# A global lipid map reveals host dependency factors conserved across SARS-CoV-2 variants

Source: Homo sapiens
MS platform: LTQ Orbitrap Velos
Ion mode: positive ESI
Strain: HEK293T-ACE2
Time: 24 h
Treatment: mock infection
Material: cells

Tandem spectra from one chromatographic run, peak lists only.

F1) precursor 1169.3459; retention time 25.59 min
377.334 14
491.431 10
567.435 12
609.784 8
912.945 11
923.139 8
927.683 14
937.140 10
942.032 22
967.792 9
974.391 10
996.044 16
1023.927 15
1050.939 9
1110.548 16
1126.314 8
1128.173 16
1134.224 20
1135.029 8
1151.988 100
1152.800 16
1153.993 22

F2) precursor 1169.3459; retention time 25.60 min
412.404 7
441.283 7
475.501 8
925.905 7
979.016 9
980.970 7
993.892 8
1007.063 9
1022.062 12
1039.108 7
1051.432 9
1107.152 21
1108.217 14
1109.043 18
1109.699 8
1121.881 12
1123.026 6
1125.181 8
1134.443 10
1150.075 7
1151.053 100
1151.981 29

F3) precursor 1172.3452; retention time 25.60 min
657.643 27
925.089 15
938.050 17
997.003 13
998.054 21
1000.475 21
1034.557 15
1040.071 14
1112.020 31
1113.027 14
1119.409 20
1126.063 20
1128.140 14
1129.885 24
1135.769 33
1137.044 14
1139.990 20
1142.008 16
1148.081 23
1153.604 28
1154.264 78
1155.059 100

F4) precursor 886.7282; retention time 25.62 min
184.000 100
185.061 4
622.497 4
797.934 5
825.925 8
826.891 6
849.863 5
850.920 8
867.871 40
868.818 60
869.753 13

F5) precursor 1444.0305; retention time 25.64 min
603.590 15
787.272 14
851.885 21
852.554 30
867.517 30
869.715 16
876.566 20
1056.034 17
1110.202 21
1219.332 21
1248.399 13
1331.521 13
1337.195 34
1356.380 43
1368.730 23
1385.924 21
1389.669 16
1393.953 15
1407.680 13
1409.391 29
1425.739 100
1426.509 78

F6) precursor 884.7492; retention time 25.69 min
183.999 100
743.762 6
795.921 4
823.937 7
824.930 16
826.915 5
838.170 4
848.829 8
865.875 43
866.870 65
867.865 9

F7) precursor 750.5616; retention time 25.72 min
364.274 10
387.332 4
432.516 4
662.816 6
663.540 7
672.565 6
687.714 9
689.704 6
690.641 12
691.720 5
697.593 5
704.810 5
706.794 5
707.760 5
708.700 4
713.589 8
714.664 17
715.704 16
720.144 4
731.627 55
732.597 100
733.620 28

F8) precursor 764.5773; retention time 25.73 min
623.555 8
663.533 4
664.635 5
701.497 5
703.689 7
704.686 16
706.647 5
718.894 5
720.668 4
727.544 5
728.636 14
729.681 9
730.679 4
736.717 5
745.741 42
746.695 100
747.646 22

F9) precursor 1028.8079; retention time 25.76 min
480.416 8
856.915 6
926.030 5
939.791 6
940.982 7
954.156 7
955.081 7
966.075 8
967.108 5
968.014 6
968.934 15
969.949 4
971.002 5
982.926 6
984.065 6
986.017 4
991.987 7
993.014 14
1010.057 66
1010.994 100
1011.969 16

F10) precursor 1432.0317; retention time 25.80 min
443.274 11
810.436 10
846.327 14
851.191 12
852.495 29
853.695 40
854.654 13
1042.085 8
1199.484 15
1243.111 9
1292.400 11
1316.365 8
1343.631 14
1358.534 9
1370.224 9
1371.692 46
1384.466 8
1388.522 10
1395.657 16
1413.326 100
1414.315 50
1429.911 13

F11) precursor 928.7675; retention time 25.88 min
504.334 4
663.599 4
839.819 13
840.793 10
853.887 4
867.117 8
867.925 12
868.830 11
870.661 6
882.986 6
886.000 4
887.086 4
891.781 9
892.866 11
909.890 67
910.848 100
911.759 20

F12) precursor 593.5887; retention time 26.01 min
113.134 11
127.076 13
141.076 27
155.143 33
169.197 23
183.182 27
197.154 17
211.195 20
225.244 27
263.266 23
281.143 100
297.330 33
319.324 25
337.276 46
353.428 43
533.459 18
537.276 12
547.467 10
557.450 12
574.567 23
575.500 76
576.374 19

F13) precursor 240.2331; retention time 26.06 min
97.119 4
100.111 100
113.082 4
136.174 15
137.094 12
150.089 33
152.201 17
156.053 5
166.110 13
168.139 10
169.164 6
178.125 4
180.126 54
181.193 8
182.186 20
183.103 21
194.243 39
198.185 12
207.220 7
208.245 19
222.123 99
223.198 31

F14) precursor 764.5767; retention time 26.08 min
465.320 5
493.458 27
521.540 9
547.584 12
561.591 5
623.692 5
632.571 7
701.834 6
703.635 7
704.585 13
706.110 7
706.760 6
711.771 5
718.299 6
719.589 7
727.811 9
728.826 10
729.691 14
745.681 42
746.634 100
747.629 34
748.601 5

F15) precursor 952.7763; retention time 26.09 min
863.920 4
865.011 6
890.052 4
890.958 4
891.955 12
892.896 14
893.878 9
894.873 7
906.034 4
906.918 5
908.048 6
908.941 6
915.927 8
917.031 13
933.902 78
934.914 100
935.786 10

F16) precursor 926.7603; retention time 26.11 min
826.948 4
838.008 6
864.918 6
865.956 9
866.909 18
867.855 6
868.912 6
880.974 5
882.068 4
889.908 9
890.895 12
907.930 81
908.941 100
909.918 12

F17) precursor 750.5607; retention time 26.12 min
184.117 6
364.293 6
390.398 6
633.825 6
657.852 5
661.912 7
663.512 10
676.773 6
687.730 7
689.629 18
690.665 15
691.667 6
692.684 6
705.739 8
713.752 8
714.732 12
715.723 21
716.643 6
731.733 71
732.673 100
733.691 44
741.430 5

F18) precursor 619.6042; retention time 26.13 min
268.292 27
281.353 6
321.358 4
368.428 48
369.376 24
379.342 4
557.574 4
559.461 13
561.559 7
573.415 9
575.459 5
576.814 4
583.611 10
601.480 100
602.464 10

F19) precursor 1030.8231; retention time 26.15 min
504.258 9
748.729 5
758.832 4
766.615 22
940.033 6
940.813 4
943.009 4
967.974 5
968.996 5
969.911 13
970.891 26
973.072 7
984.028 5
985.090 7
987.075 4
994.036 8
994.942 7
995.886 10
1000.891 4
1011.979 54
1012.969 100
1013.969 11

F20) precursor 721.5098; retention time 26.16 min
183.986 17
591.407 5
605.523 7
633.424 6
647.652 8
657.814 7
658.653 7
659.467 6
660.811 22
661.536 81
662.628 5
663.498 5
665.483 12
675.703 8
679.591 8
684.607 6
685.589 12
686.711 5
689.379 6
702.695 72
703.635 100
704.673 31

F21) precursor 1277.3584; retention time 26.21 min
267.045 11
281.031 49
282.097 13
283.141 9
295.107 9
296.129 9
325.031 12
327.986 9
341.020 31
342.044 30
343.109 11
355.035 100
356.026 34
357.167 20
415.040 13
429.096 90
430.080 52
431.188 42
503.033 29
504.090 21
505.146 27
1243.743 17

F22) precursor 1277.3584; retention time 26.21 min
266.939 6
267.959 5
281.001 38
282.059 9
324.950 23
340.948 31
341.988 11
355.043 94
356.073 30
415.086 13
415.983 4
428.992 100
430.086 51
501.975 10
503.068 45
504.169 11
578.216 5
1241.334 6
1243.526 9

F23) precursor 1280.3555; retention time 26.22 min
281.035 50
282.068 44
283.099 47
324.884 14
341.005 59
342.064 28
342.922 45
355.133 88
356.047 100
357.053 98
358.090 49
429.145 88
430.169 77
431.095 95
432.128 38
503.156 40
504.207 43
505.122 52
506.182 26
1244.243 14
1246.680 21
1262.516 20

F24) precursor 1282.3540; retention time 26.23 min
281.178 52
283.102 33
327.042 24
341.031 22
342.068 30
355.072 33
356.131 56
357.132 100
358.194 43
359.065 25
429.227 67
430.190 73
431.128 88
432.096 33
433.122 35
503.054 22
504.165 22
505.037 39
505.927 24
507.195 42
1222.144 20
1264.226 52

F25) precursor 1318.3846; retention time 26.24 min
559.525 10
703.938 11
710.716 18
715.787 15
986.921 8
1013.851 16
1054.448 17
1065.013 17
1073.923 14
1116.322 10
1221.776 8
1243.969 17
1246.953 8
1251.975 18
1257.723 8
1258.565 11
1260.022 9
1272.379 16
1282.082 22
1290.477 12
1300.185 100
1301.363 8

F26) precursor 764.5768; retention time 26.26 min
465.467 12
467.447 10
491.545 11
493.473 49
519.371 16
521.500 35
547.437 19
549.628 12
631.585 4
632.645 4
701.777 5
703.056 4
704.515 17
705.711 5
706.684 8
718.418 6
727.980 4
728.683 11
729.700 16
745.613 30
746.675 100
747.691 39

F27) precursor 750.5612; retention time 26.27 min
184.120 5
364.380 7
503.417 4
533.431 5
646.079 4
662.757 11
663.542 13
673.558 4
674.534 4
676.741 7
687.748 14
688.921 5
689.719 9
690.594 14
691.765 6
705.704 6
713.540 7
714.683 17
715.677 15
731.732 58
732.703 100
733.671 35

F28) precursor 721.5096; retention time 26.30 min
184.061 10
489.437 5
589.583 5
605.554 6
621.784 4
633.644 5
643.652 5
647.574 5
659.720 5
660.604 19
661.471 69
662.349 6
663.411 7
665.477 13
667.330 5
674.716 6
675.720 8
684.802 6
685.737 14
702.583 68
703.572 100
704.587 19

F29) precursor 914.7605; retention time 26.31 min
183.985 7
814.839 5
826.846 4
851.923 5
853.968 10
854.836 14
855.769 6
868.819 5
877.860 7
878.919 13
895.192 7
895.914 67
896.870 100
897.797 7

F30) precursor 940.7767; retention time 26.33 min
852.100 5
852.917 5
868.905 4
877.937 5
879.843 9
880.868 15
881.977 4
895.019 6
897.989 7
898.959 7
903.889 7
904.891 12
921.892 68
922.899 100
923.900 12

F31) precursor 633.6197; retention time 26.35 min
359.321 5
377.303 8
545.521 4
571.497 4
573.406 12
577.269 7
587.408 4
597.504 12
615.510 100
616.600 8

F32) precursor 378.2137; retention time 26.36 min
98.990 5
111.133 4
123.069 9
124.128 5
238.134 4
278.258 4
304.252 5
318.215 16
319.234 5
320.208 5
332.273 9
336.335 5
342.411 8
359.324 4
360.250 100
361.197 25

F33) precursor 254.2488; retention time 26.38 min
86.079 12
123.144 9
137.055 16
138.119 7
154.190 13
155.204 9
163.976 10
166.147 8
168.199 25
179.147 8
182.189 26
184.074 5
194.177 27
196.090 32
197.137 14
208.247 18
209.188 6
212.117 7
218.237 19
219.195 9
236.141 100
237.216 29

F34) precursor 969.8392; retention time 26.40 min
684.975 11
685.613 100
713.780 5
881.971 5
909.847 11
933.884 8
950.893 39
951.912 67
952.909 7

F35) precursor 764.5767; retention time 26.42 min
491.468 5
493.232 7
521.474 9
523.508 5
549.682 6
634.403 7
701.646 6
703.838 10
704.690 12
705.493 8
706.625 6
711.750 6
718.758 6
719.659 6
728.931 18
729.879 11
730.817 5
733.712 5
737.039 5
745.683 40
746.637 100
747.612 35

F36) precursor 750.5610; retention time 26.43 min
183.968 7
364.433 6
494.416 6
522.699 11
661.810 5
662.796 7
663.562 14
675.494 5
676.671 8
687.542 13
689.597 18
690.546 23
691.759 7
692.583 7
704.807 8
708.608 5
713.760 9
714.718 25
715.635 19
731.698 78
732.724 100
733.674 37

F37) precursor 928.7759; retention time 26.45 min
690.541 4
839.914 5
865.975 5
866.930 5
867.883 9
868.873 15
869.947 5
870.905 6
881.950 4
882.951 6
891.910 7
892.876 15
909.230 5
909.939 61
910.875 100
911.783 14

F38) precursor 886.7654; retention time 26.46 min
184.027 31
745.720 13
825.937 5
826.855 10
849.850 5
850.873 10
867.875 62
868.867 100
869.830 8

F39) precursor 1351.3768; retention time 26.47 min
281.066 22
282.129 11
283.012 7
324.984 11
325.958 11
326.957 10
341.060 38
342.033 22
343.085 10
355.004 100
356.090 28
357.072 19
414.983 9
428.314 6
429.162 61
430.108 24
431.061 33
503.016 37
504.160 12
505.151 9
1318.549 15
1334.289 5

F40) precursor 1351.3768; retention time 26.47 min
281.029 29
282.124 14
325.020 20
326.033 8
326.991 9
327.844 5
341.029 58
342.064 15
355.006 100
355.994 36
369.191 4
414.925 11
416.057 6
428.007 5
429.055 96
430.105 40
503.021 45
504.184 12
652.185 5
1316.021 7
1317.200 19
1333.262 7

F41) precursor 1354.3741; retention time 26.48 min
281.137 48
282.016 30
282.958 21
325.001 27
327.000 21
341.109 67
342.062 43
342.997 51
355.127 100
356.009 92
357.123 64
358.146 24
429.106 85
430.150 57
431.094 99
432.131 34
433.142 22
503.112 38
504.081 34
505.139 46
506.260 20
1336.148 19

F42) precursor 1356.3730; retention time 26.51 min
282.024 30
325.055 16
341.038 12
342.054 40
343.032 13
355.148 42
356.128 27
357.142 39
358.107 28
359.121 20
429.015 21
430.074 34
431.010 48
432.156 21
433.137 31
503.238 15
505.461 13
506.268 25
507.215 12
580.368 15
1338.371 13
1356.365 100

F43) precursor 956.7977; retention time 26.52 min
477.490 5
504.542 7
505.568 5
691.756 17
692.722 5
719.371 16
720.867 8
868.840 5
881.970 4
882.848 4
893.996 11
894.965 8
896.014 12
896.910 10
897.882 6
899.162 5
909.964 5
910.983 5
919.973 9
920.979 8
937.925 100
938.939 81

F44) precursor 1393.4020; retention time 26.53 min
941.089 15
1007.105 11
1024.152 16
1144.707 21
1161.107 12
1182.487 12
1191.246 12
1202.617 19
1235.371 12
1250.600 52
1255.614 26
1264.379 28
1299.314 13
1304.030 22
1305.453 20
1331.196 34
1333.377 44
1347.416 11
1348.380 12
1349.354 14
1374.591 81
1376.006 100

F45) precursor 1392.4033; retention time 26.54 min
952.871 14
954.778 16
1028.215 12
1090.132 13
1141.325 15
1162.077 13
1213.422 17
1241.147 13
1265.186 19
1286.156 12
1296.383 14
1317.484 13
1332.203 33
1334.324 15
1337.825 14
1346.029 29
1348.409 13
1356.165 19
1357.161 13
1374.184 100
1375.286 62
1392.387 88

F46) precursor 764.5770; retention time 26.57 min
495.465 8
518.545 5
519.515 5
520.472 7
522.427 5
523.504 7
634.554 5
689.350 6
701.723 7
703.633 18
704.778 29
705.965 5
710.639 5
711.634 7
719.608 5
728.072 7
728.706 12
729.687 20
745.922 54
746.762 100
747.726 31
755.439 6

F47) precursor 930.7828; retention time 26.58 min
497.446 5
813.686 4
829.162 5
841.965 7
859.001 5
868.032 9
869.102 8
870.094 20
871.019 19
872.215 4
884.949 7
887.249 4
888.036 4
893.951 7
894.992 13
895.832 4
911.875 100
912.904 73
913.810 17

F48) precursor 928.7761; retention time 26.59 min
664.521 15
718.600 5
854.789 5
868.002 10
868.991 14
881.936 5
883.934 5
886.964 5
891.946 10
893.034 15
909.386 6
910.085 53
911.188 100

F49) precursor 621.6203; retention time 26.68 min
113.090 15
127.072 24
141.097 33
155.143 40
169.132 59
183.164 25
197.245 22
211.256 23
225.123 76
239.247 44
253.177 23
263.299 30
281.140 100
297.269 45
309.184 48
347.378 69
353.427 14
364.825 13
381.315 56
585.482 20
603.489 87
604.455 28

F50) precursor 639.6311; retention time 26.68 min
95.086 7
109.101 19
121.102 8
123.081 7
123.117 11
126.083 7
137.097 6
238.022 6
283.263 10
291.120 6
303.236 6
312.298 7
343.299 7
403.201 6
412.031 6
421.255 6
453.812 6
458.407 7
569.818 6
600.812 7
637.968 6
639.632 100

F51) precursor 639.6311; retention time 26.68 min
283.120 4
323.280 5
349.244 5
361.348 4
451.276 5
509.489 6
523.599 7
539.300 5
551.627 4
561.588 4
579.419 13
580.526 6
581.541 7
583.481 13
586.598 4
595.462 6
603.466 13
611.484 4
621.558 100
622.500 27
623.674 4
630.640 15

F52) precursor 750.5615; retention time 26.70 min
184.065 8
364.238 5
479.473 5
590.610 5
619.875 7
661.597 6
662.827 7
663.547 21
671.718 7
672.660 7
676.536 5
687.745 10
689.555 7
690.624 29
705.723 6
707.841 5
713.629 9
714.643 16
715.612 26
731.646 64
732.632 100
733.697 44

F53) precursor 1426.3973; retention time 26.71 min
325.019 20
326.072 13
327.012 13
341.104 43
342.113 14
343.015 11
355.038 79
356.046 26
357.100 20
369.058 9
429.014 100
430.113 34
431.045 19
502.365 7
503.138 28
504.105 28
505.094 11
650.306 7
1390.462 11
1391.778 15
1392.758 18
1408.394 7

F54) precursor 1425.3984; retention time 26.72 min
325.011 22
327.018 12
340.952 58
341.995 22
355.002 80
356.042 27
415.015 12
428.346 10
429.080 100
430.032 49
443.161 4
502.935 52
504.052 21
577.374 5
1169.526 5
1389.383 7
1390.294 9
1391.329 9
1406.401 9
1407.249 8

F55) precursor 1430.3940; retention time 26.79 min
327.007 17
341.065 47
343.046 41
355.055 56
356.064 62
357.042 70
358.084 20
414.996 20
429.197 43
430.117 69
431.163 100
432.141 93
432.868 26
503.172 26
505.043 24
506.187 36
507.059 23
552.080 17
1372.074 18
1396.495 19
1411.361 36
1412.384 83

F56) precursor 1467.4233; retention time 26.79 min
560.457 19
636.422 14
640.824 17
696.749 13
858.245 15
930.342 14
1000.320 12
1066.591 12
1093.215 14
1168.197 13
1229.097 16
1251.844 20
1256.406 12
1378.168 22
1379.194 11
1382.534 13
1406.733 11
1432.323 21
1436.372 12
1448.411 76
1449.220 100
1450.267 18

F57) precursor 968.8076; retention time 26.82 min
879.817 7
880.946 5
893.964 5
907.980 15
908.954 13
909.947 6
910.891 5
922.003 5
923.143 6
931.891 11
932.960 14
949.985 87
950.964 100
952.011 9

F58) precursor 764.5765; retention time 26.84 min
508.521 44
526.577 13
704.291 10
728.581 12
729.660 10
745.699 39
746.704 100
747.649 22
755.452 4

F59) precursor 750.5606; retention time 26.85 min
364.225 4
453.467 4
632.880 5
650.616 5
661.714 4
662.657 7
663.524 15
676.767 6
686.830 4
687.775 15
689.422 5
690.525 22
692.538 9
704.779 4
705.635 4
706.661 7
714.666 15
715.650 14
720.420 4
731.660 58
732.630 100
733.662 31

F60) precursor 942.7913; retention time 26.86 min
853.831 5
854.946 5
868.042 5
868.941 4
881.050 5
881.906 13
882.869 27
883.881 7
884.920 4
895.862 7
896.886 6
905.940 11
906.889 15
923.865 82
924.933 100
925.875 10
